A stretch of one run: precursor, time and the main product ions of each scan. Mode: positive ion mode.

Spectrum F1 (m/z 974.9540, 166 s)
581.2423  18; 583.2482  5; 637.3032  100; 638.3035  28; 639.3092  21; 640.3143  7; 654.3319  19; 655.3300  5; 659.2874  64; 974.9574  74

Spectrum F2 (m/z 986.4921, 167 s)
581.2394  19; 637.3029  100; 638.3115  5; 654.3355  28; 659.2930  10; 660.2704  6; 675.2529  7; 676.2610  5; 682.3548  77; 986.4966  46

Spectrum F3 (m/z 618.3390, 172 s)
88.0771  12; 119.0866  15; 133.0639  3; 263.1292  4; 307.1140  4; 397.2022  10; 411.1818  5; 531.2724  77; 618.3414  100

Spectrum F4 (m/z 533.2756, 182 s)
119.0857  26; 120.0896  14; 133.0638  5; 263.1281  4; 264.1310  3; 398.2011  4; 399.2039  5; 412.1819  3; 413.1858  5; 533.2784  100

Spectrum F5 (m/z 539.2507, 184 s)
104.1101  8; 159.0794  27; 184.0732  21; 185.0815  5; 253.1201  4; 330.9257  4; 483.1872  6; 483.2106  4; 521.3771  21; 539.2501  100

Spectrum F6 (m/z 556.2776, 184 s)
159.0807  17; 223.0639  6; 283.0520  7; 355.0659  10; 357.0692  25; 371.0991  12; 372.0968  8; 373.0997  33; 483.1884  9; 539.2556  100

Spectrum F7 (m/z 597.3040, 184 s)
59.0635  12; 403.2022  2; 404.3474  2; 455.1413  5; 473.1515  2; 537.2834  13; 561.4733  2; 562.4886  5; 562.5128  2; 597.3097  100

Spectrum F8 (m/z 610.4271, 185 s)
151.0762  34; 279.2253  4; 417.3724  89; 441.3731  6; 482.3711  12; 557.3771  25; 575.4775  5; 593.3839  4; 593.4712  4; 610.4274  100

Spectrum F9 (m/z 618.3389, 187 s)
88.0773  14; 119.0847  14; 133.0664  8; 161.1302  7; 337.2329  7; 338.2404  7; 397.2034  13; 520.1427  4; 531.2720  94; 618.3390  100

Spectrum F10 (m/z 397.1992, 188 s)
111.0441  3; 119.0877  100; 149.0291  40; 149.0991  16; 150.0258  46; 171.1165  4; 216.9436  14; 256.9697  36; 277.0269  22; 380.2038  25

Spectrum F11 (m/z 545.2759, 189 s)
144.9426  3; 165.0312  5; 183.0400  13; 229.0012  24; 379.1098  9; 435.1685  100; 545.2767  43

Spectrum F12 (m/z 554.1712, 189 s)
207.0323  10; 223.0611  44; 266.9983  15; 281.0538  32; 341.0146  14; 355.0719  82; 371.0994  100; 519.1216  11; 537.1385  13; 554.1700  32

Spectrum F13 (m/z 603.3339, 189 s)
59.0614  3; 228.9979  3; 435.1666  13; 439.1857  7; 585.4845  4; 603.3308  100

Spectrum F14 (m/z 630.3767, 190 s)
100.1137  12; 119.0854  11; 235.1460  3; 263.1309  3; 307.1230  11; 397.2004  10; 411.1774  4; 531.2730  49; 630.3829  100

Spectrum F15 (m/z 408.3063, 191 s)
149.0227  14; 206.1536  12; 221.1752  52; 250.1784  81; 266.1739  25; 362.3016  37; 391.2812  14; 391.3376  14; 406.3021  15; 408.3076  100

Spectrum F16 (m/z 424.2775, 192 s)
149.0231  7; 239.1442  4; 323.2264  100; 341.2348  26; 342.2105  8; 379.2078  5; 383.2360  6; 383.2471  11; 407.2400  6; 407.3414  10

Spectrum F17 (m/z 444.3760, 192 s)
59.0635  59; 100.1136  9; 310.2081  10; 323.2285  22; 324.2281  67; 342.2263  6; 342.2415  12; 384.2507  30; 399.2537  7; 444.3802  100

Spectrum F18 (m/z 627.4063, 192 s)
165.0988  5; 166.0955  8; 195.0379  3; 219.1740  100; 432.3936  5; 433.3943  14; 434.3956  5; 610.3919  5; 610.4561  4

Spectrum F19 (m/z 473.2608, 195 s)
59.0619  12; 195.0403  21; 220.1711  4; 237.0805  4; 279.0923  14; 309.2076  6; 310.2097  4; 415.1793  3; 431.0437  3; 473.2610  100

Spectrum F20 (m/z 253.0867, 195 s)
59.0631  35; 88.9374  4; 114.9530  6; 116.9682  84; 134.9774  6; 152.9878  4; 195.0355  100; 253.0861  7

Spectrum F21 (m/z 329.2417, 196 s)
86.1048  1; 161.0601  8; 312.2937  5; 329.2402  100

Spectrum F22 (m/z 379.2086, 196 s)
55.0580  9; 149.0204  40; 233.1962  14; 251.1942  17; 280.1229  4; 308.2143  37; 326.2338  100; 362.2489  78; 379.2138  37

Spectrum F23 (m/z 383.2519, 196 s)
323.2249  100; 341.2360  31; 383.2530  60

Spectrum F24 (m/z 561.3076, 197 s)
217.0175  100; 367.2888  12; 433.3968  4; 501.2727  10; 519.2958  9; 561.3121  65

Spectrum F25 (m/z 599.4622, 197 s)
219.1740  81; 220.1768  99; 221.1810  34; 526.3197  5; 582.3786  9; 599.4583  100

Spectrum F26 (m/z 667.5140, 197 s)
309.2093  17; 323.2250  49; 327.2075  2; 327.2226  5; 341.2352  21; 383.2525  6; 607.4959  48; 625.5065  3; 626.0909  2; 667.5160  100

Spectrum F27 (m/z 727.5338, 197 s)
309.2085  12; 323.2238  17; 327.2198  4; 341.2367  6; 383.2535  16; 443.2711  25; 607.4942  21; 667.5139  100

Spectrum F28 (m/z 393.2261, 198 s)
59.0625  20; 149.0233  50; 167.0342  7; 190.1693  4; 195.0394  8; 217.0150  8; 279.1565  19; 351.3088  21; 352.3116  100

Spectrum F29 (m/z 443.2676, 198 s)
309.2091  28; 323.2259  100; 327.2228  13; 341.2373  35; 359.2396  4; 383.2462  42; 401.2607  9; 402.2347  4; 443.2662  42

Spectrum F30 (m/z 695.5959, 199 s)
59.0630  5; 217.0164  12; 350.2952  4; 351.3050  100; 411.0371  18; 635.4443  4; 635.4590  6; 695.5989  35

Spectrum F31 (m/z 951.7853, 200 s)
309.2102  6; 323.2222  3; 607.4940  12; 667.5156  100; 891.7632  7; 891.8007  3; 951.7822  22

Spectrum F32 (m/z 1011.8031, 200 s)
415.2094  3; 653.5125  3; 667.4684  4; 667.5167  100; 685.5208  5; 727.5212  3; 727.5547  7; 951.7924  16; 1011.8084  92

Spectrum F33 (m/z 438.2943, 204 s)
89.0593  5; 113.0019  13; 133.0862  9; 149.0232  8; 169.0261  82; 195.0327  8; 239.1496  28; 421.2689  100; 421.3460  15; 438.2905  40

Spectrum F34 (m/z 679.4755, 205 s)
100.1109  7; 184.0711  17; 185.0805  6; 195.0319  1; 195.0403  4; 619.4612  4; 679.4717  100

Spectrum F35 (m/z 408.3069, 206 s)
81.0191  10; 149.0243  28; 206.1521  11; 220.1648  10; 221.1760  78; 250.1786  100; 266.1735  27; 362.3035  21; 373.3172  10; 408.3075  56

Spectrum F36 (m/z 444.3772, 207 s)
59.0632  56; 310.2057  5; 323.2249  6; 324.2224  9; 324.2377  2; 342.2328  2; 384.2444  3; 409.3623  3; 427.3007  6; 444.3793  100

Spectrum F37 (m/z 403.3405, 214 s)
119.0740  4; 163.1503  4; 185.0814  10; 213.0817  4; 228.1976  7; 244.1908  13; 259.1546  8; 267.2727  5; 385.3279  100; 386.3354  5

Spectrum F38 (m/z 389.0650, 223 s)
116.9682  25; 134.9799  4; 195.0358  100; 371.0540  27; 389.0653  10

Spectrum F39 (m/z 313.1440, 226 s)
59.0644  5; 91.0560  78; 118.0878  30; 119.0921  5; 149.0240  100; 205.0832  21; 257.2635  39

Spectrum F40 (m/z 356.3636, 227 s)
59.0635  100; 249.1793  5; 253.1499  10; 298.3103  5; 339.1602  4; 339.2915  3; 339.3441  9; 356.3657  58

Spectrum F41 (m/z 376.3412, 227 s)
57.0732  4; 85.1016  3; 95.0860  3; 249.2554  3; 267.2702  18; 285.2828  7; 341.3041  100; 359.3141  52; 376.3420  12

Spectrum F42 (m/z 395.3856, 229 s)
151.1462  18; 195.0322  17; 195.1221  52; 247.1401  19; 274.9422  41; 335.0478  45; 359.3651  17; 377.3872  23; 378.2596  52; 395.3877  100

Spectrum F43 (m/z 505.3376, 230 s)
59.0629  34; 119.0859  6; 133.0580  4; 195.0412  5; 338.2195  10; 391.3304  11; 425.3535  15; 429.3652  7; 503.7630  12; 505.3450  100

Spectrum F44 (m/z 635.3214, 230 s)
163.1128  4; 219.1750  6; 271.2061  3; 279.1259  2; 361.0941  5; 467.1400  12; 523.2004  17; 579.2604  24; 579.2869  2; 635.3230  100

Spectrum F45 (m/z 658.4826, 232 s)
133.0682  1; 177.0904  25; 459.2638  5; 598.4149  3; 623.4515  2; 641.3818  1; 641.4111  1; 658.4846  100

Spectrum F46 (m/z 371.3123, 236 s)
59.0628  59; 116.9673  45; 129.0534  18; 195.0350  100; 232.9845  9; 268.2616  47; 268.9494  12; 310.9932  16; 329.0076  26; 354.3675  8

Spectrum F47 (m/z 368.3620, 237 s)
59.0635  54; 101.0618  23; 125.0919  8; 149.0238  32; 333.2084  6; 333.2710  7; 351.1978  21; 351.2325  38; 351.2578  21; 368.3617  100

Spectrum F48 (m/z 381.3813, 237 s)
130.9326  8; 163.1160  5; 172.9420  14; 195.0358  10; 214.9557  3; 216.9592  3; 260.9619  18; 336.3279  11; 363.3354  4; 381.3810  100

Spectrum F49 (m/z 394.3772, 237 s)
59.0625  100; 195.1209  5; 293.0040  4; 359.2874  3; 377.3310  13; 394.3777  47

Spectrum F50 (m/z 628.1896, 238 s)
223.0636  23; 266.9998  13; 281.0500  18; 297.0826  8; 341.0193  15; 355.0686  82; 371.1006  100; 429.0911  17; 445.1220  29; 628.1909  70

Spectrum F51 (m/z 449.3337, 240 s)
59.0627  81; 59.0727  16; 116.9696  9; 117.0099  3; 195.0397  9; 243.0195  5; 388.9600  4; 388.9962  8; 431.0166  4; 449.3351  100

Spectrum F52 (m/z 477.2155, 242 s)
117.0107  7; 147.0203  6; 165.0312  14; 183.0419  25; 229.0015  61; 271.0504  4; 379.1078  12; 417.1559  12; 435.1683  100; 477.2138  53

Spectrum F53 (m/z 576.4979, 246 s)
279.2325  55; 447.3454  4; 479.0800  13; 496.4170  4; 520.1121  7; 523.4461  8; 531.2686  6; 541.4567  12; 559.4683  100; 576.4921  82

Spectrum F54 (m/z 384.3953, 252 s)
59.0626  85; 95.0865  19; 97.1040  19; 123.1225  5; 175.1294  10; 288.9270  17; 367.2679  100; 367.3173  9; 367.3605  28; 384.3950  81

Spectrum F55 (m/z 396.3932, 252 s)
59.0630  100; 101.0596  13; 113.1326  10; 149.0230  86; 249.0755  13; 261.1453  7; 379.2100  66; 379.2834  11; 379.3398  8; 396.3962  50

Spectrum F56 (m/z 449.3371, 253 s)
59.0632  100; 449.3366  93

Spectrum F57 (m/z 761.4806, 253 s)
179.1070  4; 219.1731  81; 688.3860  3; 744.4496  13; 761.4774  100

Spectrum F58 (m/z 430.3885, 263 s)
98.0976  1; 156.1377  3; 174.1484  12; 297.2770  13; 311.2932  1; 395.3506  1; 412.3813  1; 413.3520  1; 430.3865  100

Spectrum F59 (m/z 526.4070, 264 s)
133.0667  7; 133.0889  4; 177.0898  40; 195.0352  2; 239.1396  2; 327.1921  29; 473.4333  2; 491.4477  3; 509.3891  2; 526.4144  100

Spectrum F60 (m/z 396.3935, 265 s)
57.0716  4; 59.0630  100; 101.0596  9; 113.1343  7; 149.0233  62; 249.0725  9; 261.1472  12; 351.2410  4; 379.2120  26; 396.3970  22

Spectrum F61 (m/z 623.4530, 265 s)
59.0629  10; 195.0352  1; 606.3016  12; 621.4211  5; 623.4515  100

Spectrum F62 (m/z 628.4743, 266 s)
119.0839  4; 177.0913  32; 266.9990  4; 355.0724  17; 371.1017  22; 429.0878  7; 445.1140  5; 611.4235  12; 611.4448  9; 628.4740  100

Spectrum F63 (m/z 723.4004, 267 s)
59.0625  9; 173.1520  4; 184.0745  3; 233.1756  4; 664.3507  6; 682.2193  4; 723.4080  100

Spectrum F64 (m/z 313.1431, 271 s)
59.0639  5; 91.0555  97; 118.0854  10; 119.0927  12; 121.0260  6; 149.0240  100; 205.0868  31; 239.0669  5; 296.2034  4; 296.2683  4

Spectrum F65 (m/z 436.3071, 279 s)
149.0239  8; 229.0001  3; 374.2732  4; 376.2863  46; 392.2785  5; 394.2982  12; 418.1786  4; 419.1635  86; 419.3156  15; 436.3085  100

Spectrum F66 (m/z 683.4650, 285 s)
59.0642  5; 511.1828  4; 566.2503  4; 567.2346  4; 567.2512  3; 567.2642  5; 622.3130  22; 622.3419  4; 623.3143  41; 683.4578  100

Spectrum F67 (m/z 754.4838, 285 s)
338.3428  14; 417.1606  100; 621.2995  25; 621.3247  19; 671.1572  14; 694.3607  16; 698.1786  16; 698.2004  13; 737.2390  20; 754.4867  22

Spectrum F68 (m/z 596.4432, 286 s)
151.0759  35; 180.0878  5; 417.3702  100; 441.3765  5; 543.3953  11; 543.4597  4; 579.4147  4; 579.4784  5; 596.4498  62

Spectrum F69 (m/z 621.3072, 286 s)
223.0520  10; 271.2054  8; 279.1143  11; 335.1763  12; 397.0584  3; 433.1512  5; 453.1202  18; 509.1813  54; 565.2435  35; 621.3033  100

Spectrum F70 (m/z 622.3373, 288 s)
223.0525  17; 279.1143  14; 335.1768  12; 336.1797  15; 453.1207  15; 454.1243  26; 509.1836  37; 510.1867  100; 565.2448  12; 566.2484  74

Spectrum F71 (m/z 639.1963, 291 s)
335.1760  6; 336.1795  7; 453.1209  7; 454.1244  9; 509.1827  21; 510.1858  31; 565.2452  10; 566.2479  33; 621.3069  18; 622.3081  100

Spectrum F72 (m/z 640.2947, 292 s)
454.1249  4; 455.1274  4; 510.1874  13; 511.1906  22; 566.2487  6; 567.2524  21; 622.3113  10; 623.3134  100

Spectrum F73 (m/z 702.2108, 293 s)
223.0634  12; 281.0515  14; 341.0149  19; 355.0692  53; 371.0996  55; 429.0882  41; 445.1150  43; 643.2865  19; 644.2885  43; 702.2092  100

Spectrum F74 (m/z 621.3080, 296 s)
215.1422  2; 223.0521  7; 271.2053  5; 279.1140  7; 335.1764  7; 433.1516  3; 453.1212  11; 509.1833  39; 565.2453  25; 621.3066  100

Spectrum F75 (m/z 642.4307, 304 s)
105.0707  12; 385.2951  5; 505.3496  8; 625.3231  6; 625.4064  100; 642.4332  48

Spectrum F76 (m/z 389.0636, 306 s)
116.9687  27; 134.9790  4; 195.0360  100; 371.0539  18; 389.0648  6

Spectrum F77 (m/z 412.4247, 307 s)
59.0635  100; 115.0806  5; 232.9813  4; 293.0073  8; 352.0416  18; 377.3431  5; 377.3682  6; 395.2679  8; 395.3871  14; 412.4249  93

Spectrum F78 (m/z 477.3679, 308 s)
59.0631  40; 239.1328  1; 271.2135  5; 305.0362  2; 361.0870  5; 417.1565  12; 432.3636  3; 442.3070  15; 460.2788  6; 477.3733  100

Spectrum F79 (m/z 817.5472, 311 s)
163.1124  7; 219.1742  20; 470.2271  8; 526.2896  8; 576.2654  9; 632.3279  20; 688.3918  58; 744.4486  20; 800.5226  14; 817.5468  100

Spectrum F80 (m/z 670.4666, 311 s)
119.0865  17; 135.0807  3; 239.2356  20; 385.2943  48; 501.3556  26; 519.3658  84; 653.4356  100; 670.4637  93

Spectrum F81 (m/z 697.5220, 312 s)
514.4567  21; 638.4484  32; 697.5217  100

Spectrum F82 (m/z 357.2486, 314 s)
162.9454  19; 180.9573  4; 222.0253  4; 236.2363  10; 240.0347  4; 264.2718  6; 297.0035  4; 340.3558  28; 348.2445  31; 357.2483  100

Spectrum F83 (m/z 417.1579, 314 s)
147.1166  8; 162.9474  7; 223.0534  5; 229.0025  5; 335.1778  7; 348.2440  19; 357.2486  80; 361.0972  6; 366.2552  8; 417.1568  100

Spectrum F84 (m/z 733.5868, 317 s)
184.0731  32; 675.5402  100; 733.5903  20

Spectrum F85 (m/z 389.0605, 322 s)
116.9684  26; 134.9785  3; 195.0363  100; 371.0560  18; 389.0659  7

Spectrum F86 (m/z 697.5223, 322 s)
474.4657  1; 514.4547  17; 638.4478  31; 697.5208  100

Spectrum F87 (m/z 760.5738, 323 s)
184.0738  27; 185.0774  3; 701.5552  9; 702.5598  100

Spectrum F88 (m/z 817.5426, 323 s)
217.1586  12; 219.1746  72; 260.1644  7; 346.1772  16; 564.3403  63; 632.3320  18; 688.3928  26; 744.4543  14; 782.5034  26; 817.5416  100

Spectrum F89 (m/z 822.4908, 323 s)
184.0733  4; 346.1749  2; 525.2417  5; 665.4491  4; 723.5445  2; 724.5383  12; 764.5211  2; 770.5052  2; 804.5762  2; 822.4984  100

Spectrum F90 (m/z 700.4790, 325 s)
184.0735  100; 495.4503  14; 517.4186  24; 639.4523  14; 641.4033  26; 641.4363  25; 655.4474  25; 676.5453  18; 697.5349  18; 698.5220  24

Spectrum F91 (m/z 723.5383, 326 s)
540.4724  20; 664.4637  29; 723.5367  100

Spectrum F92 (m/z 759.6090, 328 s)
184.0729  28; 701.5577  100

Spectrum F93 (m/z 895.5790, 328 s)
184.0731  17; 701.5535  100; 895.5854  21

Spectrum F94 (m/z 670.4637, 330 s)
119.0857  18; 519.3657  4; 533.3708  4; 653.4377  100; 670.4644  42

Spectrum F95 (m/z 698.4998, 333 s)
119.0865  11; 385.3134  1; 504.4363  2; 514.4657  2; 515.4558  4; 515.4850  1; 519.3671  1; 639.4568  11; 653.4353  30; 698.5010  100

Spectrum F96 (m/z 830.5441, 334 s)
184.0729  20; 383.3246  2; 605.4005  7; 618.0089  3; 644.4098  3; 685.4549  3; 772.5095  3; 772.5502  21; 812.5988  3; 830.5550  100

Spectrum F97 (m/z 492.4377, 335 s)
165.0931  12; 251.0457  19; 307.1054  42; 363.1716  84; 419.2298  36; 429.3734  100; 447.3451  71; 457.3594  15; 475.1837  20; 475.2953  96

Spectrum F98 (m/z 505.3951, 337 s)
59.0630  74; 505.3989  100

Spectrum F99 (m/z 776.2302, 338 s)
184.0728  35; 281.0520  15; 297.0800  11; 341.0171  14; 355.0695  44; 371.1001  43; 429.0845  23; 445.1161  24; 741.1887  12; 776.2253  100

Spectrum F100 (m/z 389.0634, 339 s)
116.9688  24; 134.9794  3; 195.0370  100; 371.0558  22; 389.0664  7

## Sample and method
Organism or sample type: Homo sapiens
Clinical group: stopped therapy within 6 months due to arthralgia
Method: positive mode
Time: baseline
Material: serum
Treatment: before aromatase inhibitor therapy
Data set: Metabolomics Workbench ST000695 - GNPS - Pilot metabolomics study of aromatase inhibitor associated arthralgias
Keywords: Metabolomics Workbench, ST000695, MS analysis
